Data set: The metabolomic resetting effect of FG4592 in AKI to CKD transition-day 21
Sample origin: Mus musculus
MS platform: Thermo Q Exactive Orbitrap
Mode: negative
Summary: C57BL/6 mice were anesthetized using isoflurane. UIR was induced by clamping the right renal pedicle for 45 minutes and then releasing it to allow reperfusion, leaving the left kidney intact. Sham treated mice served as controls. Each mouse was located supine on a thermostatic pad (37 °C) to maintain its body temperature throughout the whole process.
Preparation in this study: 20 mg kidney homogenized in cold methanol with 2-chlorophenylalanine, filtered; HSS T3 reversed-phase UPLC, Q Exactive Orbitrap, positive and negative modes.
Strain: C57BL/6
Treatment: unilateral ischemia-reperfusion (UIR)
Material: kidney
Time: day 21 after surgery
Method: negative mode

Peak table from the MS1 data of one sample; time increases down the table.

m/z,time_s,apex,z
422.259,736,5.0e4,-
199.097,736,4.4e4,-
337.089,736,4.3e4,-
472.241,736,3.8e4,-
398.059,736,3.4e4,-
192.102,736,2.9e4,-
291.161,737,1.7e5,1
149.999,737,5.7e4,-
138.029,737,5.1e4,-
578.220,737,4.0e4,-
157.013,737,3.9e4,-
137.965,737,3.4e4,-
200.092,737,3.1e4,-
251.132,739,1.3e5,-
552.368,739,9.3e4,-
594.342,739,6.6e4,-
165.029,739,3.9e4,-
249.149,740,5.3e5,-
263.165,740,1.7e5,-
778.382,740,1.5e5,1
141.029,740,9.9e4,-
423.081,740,9.3e4,-
223.133,740,7.5e4,-
216.013,740,7.0e4,-
637.392,740,5.3e4,-
546.282,740,4.2e4,-
109.028,740,3.9e4,-
145.097,740,2.7e4,-
309.208,741,4.7e4,-
806.413,741,4.4e4,-
163.024,741,4.3e4,-
150.049,741,3.7e4,-
852.420,743,3.5e5,1
377.070,743,2.1e5,-
335.223,743,1.9e5,-
233.154,743,5.4e4,-
148.042,744,4.9e5,-
94.979,744,5.3e4,-
185.092,744,3.6e4,-
129.974,744,3.2e4,-
